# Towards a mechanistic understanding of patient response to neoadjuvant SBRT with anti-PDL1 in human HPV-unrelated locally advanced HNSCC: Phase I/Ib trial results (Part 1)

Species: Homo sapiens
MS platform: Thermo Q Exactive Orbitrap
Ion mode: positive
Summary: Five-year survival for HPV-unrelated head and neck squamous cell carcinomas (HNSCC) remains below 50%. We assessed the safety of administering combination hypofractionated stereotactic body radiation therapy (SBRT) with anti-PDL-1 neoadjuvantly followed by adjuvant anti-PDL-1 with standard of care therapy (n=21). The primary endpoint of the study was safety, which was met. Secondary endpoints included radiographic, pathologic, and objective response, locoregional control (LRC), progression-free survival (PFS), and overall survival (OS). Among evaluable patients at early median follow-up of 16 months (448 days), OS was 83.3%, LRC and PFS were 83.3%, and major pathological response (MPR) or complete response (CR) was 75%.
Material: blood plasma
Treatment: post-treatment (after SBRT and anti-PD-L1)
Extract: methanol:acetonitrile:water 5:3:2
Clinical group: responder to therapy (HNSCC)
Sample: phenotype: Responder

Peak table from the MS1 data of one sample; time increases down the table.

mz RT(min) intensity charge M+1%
74.061 2.77 2.5e5 - -
119.082 2.77 9.2e3 - -
99.045 2.77 7.0e3 - -
86.085 2.77 6.9e3 - -
160.080 2.77 6.7e3 - -
81.018 2.77 5.5e3 - -
83.041 2.77 1.9e4 - -
101.048 2.77 1.0e4 - -
135.003 2.77 9.6e3 - -
136.076 2.77 9.4e3 - -
124.063 2.77 9.2e3 - -
85.029 2.77 8.6e3 - -
169.072 2.77 8.2e3 - -
170.081 2.77 8.1e3 - -
215.128 2.77 8.0e3 - -
145.097 2.77 7.8e3 - -
538.150 2.77 7.0e3 - -
355.282 2.77 7.0e3 - -
228.232 2.77 6.2e3 - -
204.124 2.77 6.1e3 - -
111.067 2.77 6.0e3 - -
124.076 2.77 5.5e3 - -
744.553 2.78 8.9e3 - -
127.106 2.78 7.7e3 - -
100.087 2.79 6.9e3 - -
129.102 2.79 5.8e3 - -
125.035 2.79 5.5e3 - -
105.043 2.80 1.6e5 - -
269.226 2.80 8.1e4 1 19
90.977 2.80 4.7e4 - -
83.487 2.80 2.3e4 - -
82.639 2.80 2.3e4 - -
520.340 2.80 2.1e4 - -
122.925 2.80 1.9e4 - -
96.922 2.80 1.4e4 - -
799.543 2.80 1.2e4 - -
750.591 2.80 1.1e4 - -
544.338 2.80 9.0e3 - -
793.557 2.80 8.5e3 - -
137.107 2.80 6.6e3 - -
866.538 2.80 5.4e3 - -
156.042 2.80 1.6e4 - -
110.035 2.80 7.5e3 - -
669.175 2.81 8.6e3 - -
228.196 2.82 6.2e3 - -
111.067 2.83 7.1e3 - -
200.201 2.83 5.7e3 - -
80.949 2.83 7.3e4 - -
82.946 2.83 2.9e4 - -
85.062 2.83 6.7e3 - -
759.635 2.85 1.1e4 - -
169.145 2.85 9.4e3 - -
132.003 2.85 9.2e3 - -
269.211 2.85 8.8e3 - -
595.136 2.85 8.5e3 - -
196.119 2.85 7.2e3 - -
215.128 2.85 5.3e3 - -
124.063 2.86 8.4e3 - -
189.077 2.86 6.6e3 - -
752.558 2.87 8.2e3 - -
829.554 2.87 7.1e3 - -
747.573 2.88 4.1e4 - -
153.139 2.88 9.4e3 - -
346.009 2.88 8.0e3 - -
139.123 2.88 7.5e3 - -
540.447 2.88 7.4e3 - -
216.088 2.88 5.5e3 - -
113.060 2.89 3.0e4 - -
521.420 2.89 1.5e4 - -
129.139 2.89 9.7e3 - -
121.040 2.89 8.0e3 - -
174.128 2.89 6.3e3 - -
256.263 2.90 3.3e4 - -
299.079 2.90 9.2e3 - -
123.069 2.91 7.0e3 - -
89.508 2.91 6.3e3 - -
282.279 2.92 3.8e4 - -
186.131 2.92 7.8e3 - -
180.124 2.92 7.6e3 - -
176.101 2.92 7.6e3 - -
356.070 2.92 7.4e3 - -
141.015 2.92 7.0e3 - -
156.042 2.93 1.3e4 - -
111.021 2.93 8.4e3 - -
752.557 2.93 8.3e3 - -
119.090 2.93 7.0e3 - -
227.104 2.94 1.3e4 - -
124.059 2.94 9.8e3 - -
189.077 2.94 8.6e3 - -
230.103 2.94 8.4e3 - -
611.167 2.94 1.0e4 - -
99.069 2.94 7.7e3 - -
215.104 2.94 6.5e3 - -
776.606 2.95 9.8e3 - -
126.075 2.95 9.8e3 - -
216.124 2.95 9.1e3 - -
226.217 2.95 9.1e3 - -
812.615 2.95 8.3e3 - -
783.067 2.95 8.0e3 - -
180.065 2.95 6.5e3 - -
